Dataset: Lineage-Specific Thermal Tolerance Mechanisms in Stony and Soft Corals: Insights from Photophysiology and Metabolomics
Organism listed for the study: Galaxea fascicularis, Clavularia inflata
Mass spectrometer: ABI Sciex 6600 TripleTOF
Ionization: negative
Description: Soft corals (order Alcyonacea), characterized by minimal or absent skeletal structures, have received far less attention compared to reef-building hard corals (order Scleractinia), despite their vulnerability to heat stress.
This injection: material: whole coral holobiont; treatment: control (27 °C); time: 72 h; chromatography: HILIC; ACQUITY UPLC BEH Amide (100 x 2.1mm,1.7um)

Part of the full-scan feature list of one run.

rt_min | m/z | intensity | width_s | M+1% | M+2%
1.57 | 518.370 | 8.4e5 | 9 | - | -
1.57 | 103.017 | 8.3e5 | 24 | - | -
1.57 | 139.015 | 7.1e5 | 8 | - | -
1.57 | 103.030 | 7.0e5 | 5 | - | -
1.57 | 784.622 | 6.8e5 | 10 | - | -
1.57 | 287.202 | 6.6e5 | 5 | - | -
1.59 | 935.577 | 1.4e6 | 19 | - | -
1.59 | 230.067 | 1.3e6 | 16 | - | -
1.59 | 283.192 | 1.2e6 | 15 | - | -
1.59 | 97.041 | 9.9e5 | 27 | - | -
1.59 | 260.078 | 7.3e5 | 25 | - | -
1.60 | 489.310 | 6.8e6 | 15 | 25 | -
1.60 | 140.035 | 3.3e6 | 53 | - | -
1.60 | 269.078 | 2.5e6 | 13 | - | -
1.60 | 474.299 | 1.9e6 | 12 | - | -
1.60 | 279.233 | 1.8e6 | 8 | - | -
1.60 | 540.293 | 1.0e6 | 13 | - | -
1.60 | 126.056 | 8.9e5 | 17 | - | -
1.60 | 149.011 | 8.6e5 | 20 | - | -
1.60 | 535.305 | 6.6e5 | 3 | - | -
1.60 | 843.589 | 6.6e5 | 5 | - | -
1.61 | 255.233 | 9.1e6 | 7 | 17 | -
1.61 | 287.088 | 4.4e6 | 13 | 16 | -
1.61 | 837.613 | 3.9e6 | 13 | 55 | -
1.61 | 854.628 | 3.4e6 | 13 | 48 | -
1.61 | 491.322 | 3.0e6 | 6 | 31 | -
1.61 | 488.315 | 2.3e6 | 10 | - | -
1.61 | 857.604 | 2.3e6 | 31 | - | -
1.61 | 534.329 | 2.2e6 | 7 | - | -
1.61 | 339.120 | 1.6e6 | 15 | - | -
1.61 | 451.320 | 1.5e6 | 15 | - | -
1.61 | 322.923 | 1.4e6 | 22 | - | -
1.61 | 551.344 | 1.3e6 | 7 | - | -
1.61 | 955.541 | 1.1e6 | 12 | 85 | -
1.61 | 254.034 | 1.1e6 | 16 | - | -
1.61 | 830.581 | 9.0e5 | 10 | - | -
1.62 | 98.025 | 1.1e7 | 16 | - | -
1.62 | 608.308 | 1.9e6 | 7 | 34 | -
1.62 | 709.517 | 1.2e6 | 34 | - | -
1.62 | 586.432 | 1.1e6 | 4 | - | -
1.62 | 936.581 | 1.0e6 | 13 | - | -
1.62 | 953.527 | 8.7e5 | 16 | - | -
1.62 | 142.051 | 8.0e5 | 24 | - | -
1.62 | 965.500 | 7.7e5 | 5 | - | -
1.62 | 513.306 | 7.6e5 | 6 | - | -
1.62 | 129.989 | 7.1e5 | 35 | - | -
1.62 | 144.038 | 6.9e5 | 12 | - | -
1.62 | 930.530 | 6.8e5 | 5 | - | -
1.62 | 588.205 | 6.7e5 | 12 | - | -
1.63 | 509.276 | 1.2e7 | 7 | 29 | -
1.63 | 552.282 | 9.6e6 | 7 | - | -
1.63 | 554.297 | 7.2e6 | 6 | 30 | 10
1.63 | 569.299 | 4.5e6 | 7 | 33 | -
1.63 | 545.253 | 4.4e6 | 6 | 30 | -
1.63 | 277.217 | 3.2e6 | 8 | - | -
1.63 | 171.030 | 2.1e6 | 15 | - | -
1.63 | 547.271 | 2.0e6 | 7 | 43 | 48
1.63 | 102.010 | 1.8e6 | 79 | - | -
1.63 | 610.324 | 1.5e6 | 5 | - | -
1.63 | 671.449 | 1.3e6 | 4 | - | -
1.63 | 893.639 | 1.2e6 | 15 | - | -
1.63 | 86.001 | 1.1e6 | 7 | - | -
1.63 | 690.444 | 1.1e6 | 8 | - | -
1.63 | 991.515 | 1.1e6 | 11 | 100 | -
1.63 | 841.609 | 9.2e5 | 6 | - | -
1.63 | 475.296 | 8.5e5 | 15 | - | -
1.63 | 86.025 | 8.3e5 | 19 | - | -
1.63 | 321.921 | 8.2e5 | 15 | - | -
1.63 | 406.126 | 8.0e5 | 18 | - | -
1.63 | 302.221 | 7.6e5 | 7 | - | -
1.63 | 927.512 | 6.7e5 | 7 | - | -
1.64 | 511.292 | 9.2e6 | 7 | 36 | -
1.64 | 273.186 | 6.7e6 | 7 | 20 | -
1.64 | 571.313 | 4.4e6 | 7 | 34 | -
1.64 | 367.249 | 2.7e6 | 8 | - | -
1.64 | 229.196 | 1.8e6 | 7 | - | -
1.64 | 463.304 | 1.7e6 | 20 | - | -
1.64 | 324.921 | 1.4e6 | 17 | - | -
1.64 | 118.927 | 1.3e6 | 49 | - | -
1.64 | 574.288 | 1.2e6 | 6 | - | -
1.64 | 643.418 | 1.1e6 | 7 | - | -
1.64 | 823.597 | 1.1e6 | 12 | - | -
1.64 | 446.268 | 1.0e6 | 12 | - | -
1.64 | 181.038 | 9.2e5 | 16 | - | -
1.64 | 234.041 | 8.2e5 | 16 | - | -
1.64 | 448.284 | 8.2e5 | 17 | - | -
1.64 | 524.407 | 7.6e5 | 11 | - | -
1.64 | 319.923 | 7.4e5 | 16 | - | -
1.64 | 352.104 | 6.9e5 | 16 | - | -
1.64 | 839.619 | 6.8e5 | 5 | - | -
1.65 | 305.176 | 6.4e6 | 19 | 23 | -
1.65 | 149.036 | 1.3e6 | 13 | - | -
1.65 | 929.527 | 1.2e6 | 14 | - | -
1.65 | 261.186 | 9.9e5 | 10 | - | -
1.65 | 727.557 | 9.1e5 | 11 | - | -
1.65 | 809.583 | 9.0e5 | 19 | - | -
1.65 | 555.277 | 8.6e5 | 15 | - | -
1.65 | 573.330 | 7.3e5 | 11 | - | -
1.65 | 139.051 | 7.1e5 | 17 | - | -
1.66 | 635.413 | 2.4e6 | 8 | 45 | -
1.66 | 858.608 | 1.8e6 | 22 | - | -
1.66 | 251.202 | 1.1e6 | 9 | - | -
1.66 | 94.030 | 8.3e5 | 24 | - | -
1.66 | 81.035 | 7.1e5 | 14 | - | -
1.66 | 451.283 | 6.6e5 | 7 | - | -
1.66 | 181.087 | 6.5e5 | 8 | - | -
1.67 | 280.119 | 1.4e6 | 16 | - | -
1.67 | 840.614 | 1.3e6 | 14 | - | -
1.67 | 570.402 | 9.5e5 | 5 | - | -
1.68 | 558.402 | 8.0e6 | 8 | 32 | -
1.68 | 216.088 | 4.1e6 | 18 | - | -
1.68 | 608.389 | 2.7e6 | 11 | - | -
1.68 | 541.269 | 1.9e6 | 12 | - | -
1.68 | 136.015 | 1.4e6 | 71 | - | -
1.68 | 227.202 | 1.2e6 | 9 | - | -
1.68 | 621.398 | 1.1e6 | 8 | - | -
1.68 | 616.306 | 7.2e5 | 6 | - | -
1.69 | 171.103 | 1.0e7 | 6 | 10 | -
1.69 | 676.428 | 4.6e6 | 5 | 38 | -
1.69 | 283.264 | 1.1e6 | 23 | - | -
1.69 | 826.597 | 9.8e5 | 20 | - | -
1.69 | 383.280 | 6.7e5 | 3 | - | -
1.71 | 365.270 | 6.4e6 | 6 | 29 | -
1.71 | 347.259 | 1.6e6 | 7 | - | -
1.71 | 1035.550 | 1.2e6 | 11 | - | -
1.71 | 594.378 | 1.1e6 | 7 | - | -
1.71 | 85.008 | 8.8e5 | 9 | - | -
1.71 | 165.031 | 6.7e5 | 9 | - | -
1.72 | 662.413 | 5.0e6 | 6 | 37 | -
1.72 | 333.058 | 8.3e5 | 10 | - | -
1.72 | 214.036 | 7.0e5 | 7 | - | -
1.73 | 1033.537 | 2.2e6 | 14 | 59 | -
1.73 | 249.186 | 9.7e5 | 8 | - | -
1.74 | 580.363 | 6.6e6 | 7 | 35 | 27
1.74 | 1031.522 | 1.4e6 | 13 | - | -
1.75 | 898.618 | 1.0e7 | 13 | 58 | -
1.75 | 607.382 | 7.8e6 | 7 | - | -
1.75 | 735.534 | 2.1e6 | 17 | - | -
1.75 | 1057.538 | 2.1e6 | 14 | 59 | -
1.75 | 708.510 | 1.1e6 | 15 | - | -
1.75 | 72.045 | 1.0e6 | 5 | - | -
1.75 | 831.571 | 8.0e5 | 7 | - | -
1.75 | 798.590 | 8.0e5 | 11 | - | -
1.75 | 740.522 | 7.5e5 | 11 | - | -
1.75 | 451.319 | 7.3e5 | 4 | - | -
1.76 | 884.603 | 3.0e6 | 13 | 55 | -
1.76 | 794.608 | 2.7e6 | 15 | 50 | -
1.76 | 870.586 | 2.6e6 | 13 | 60 | -
1.76 | 151.015 | 1.2e6 | 45 | - | -
1.76 | 157.012 | 9.9e5 | 10 | - | -
1.76 | 722.524 | 9.5e5 | 14 | - | -
1.76 | 117.029 | 6.7e5 | 25 | - | -
1.77 | 290.052 | 2.5e6 | 13 | - | -
1.77 | 1059.552 | 2.3e6 | 15 | - | -
1.77 | 634.381 | 2.3e6 | 7 | 36 | -
1.77 | 182.047 | 1.5e6 | 15 | - | -
1.77 | 552.330 | 1.0e6 | 6 | - | -
1.77 | 930.608 | 8.5e5 | 11 | - | -
1.77 | 266.034 | 7.2e5 | 9 | - | -
1.77 | 404.266 | 6.8e5 | 12 | - | -
1.78 | 196.011 | 7.9e6 | 12 | - | -
1.78 | 902.600 | 3.6e6 | 13 | - | -
1.78 | 141.031 | 3.4e6 | 15 | - | -
1.78 | 117.021 | 3.2e6 | 65 | - | -
1.78 | 530.370 | 2.4e6 | 7 | 31 | -
1.78 | 85.029 | 1.7e6 | 5 | - | -
1.78 | 327.218 | 1.0e6 | 3 | - | -
1.78 | 904.607 | 8.8e5 | 9 | - | -
1.78 | 246.062 | 6.8e5 | 16 | - | -
1.79 | 241.083 | 1.9e6 | 7 | - | -
1.79 | 779.583 | 1.4e6 | 16 | - | -
1.79 | 767.580 | 9.5e5 | 22 | - | -
1.79 | 126.020 | 8.3e5 | 15 | - | -
1.79 | 126.031 | 7.5e5 | 18 | - | -
1.79 | 667.334 | 7.4e5 | 5 | - | -
1.81 | 274.057 | 1.0e7 | 11 | 12 | -
1.81 | 478.365 | 1.1e6 | 15 | - | -
1.81 | 172.063 | 1.1e6 | 42 | - | -
1.81 | 173.036 | 1.1e6 | 25 | - | -
1.82 | 437.304 | 1.2e7 | 8 | 28 | -
1.82 | 385.125 | 1.1e7 | 18 | 21 | -
1.82 | 903.604 | 2.2e6 | 14 | - | -
1.82 | 381.097 | 1.3e6 | 22 | - | -
1.82 | 652.419 | 1.0e6 | 11 | - | -
1.82 | 533.407 | 8.4e5 | 4 | - | -
1.82 | 1032.527 | 8.0e5 | 12 | - | -
1.82 | 211.134 | 7.6e5 | 3 | - | -
1.82 | 584.375 | 7.3e5 | 9 | - | -
1.82 | 712.537 | 7.2e5 | 7 | - | -
1.82 | 842.598 | 6.7e5 | 4 | - | -
1.83 | 201.150 | 4.3e6 | 5 | - | -
1.83 | 537.307 | 1.4e6 | 5 | - | -
1.83 | 251.067 | 1.1e6 | 37 | - | -
1.83 | 784.574 | 7.6e5 | 18 | - | -
1.84 | 641.318 | 2.4e6 | 7 | 32 | -
1.84 | 369.131 | 2.0e6 | 15 | - | -
1.84 | 302.221 | 1.0e6 | 8 | - | -
1.84 | 433.309 | 9.1e5 | 13 | - | -
1.84 | 580.313 | 7.9e5 | 3 | - | -
1.84 | 144.020 | 7.9e5 | 11 | - | -
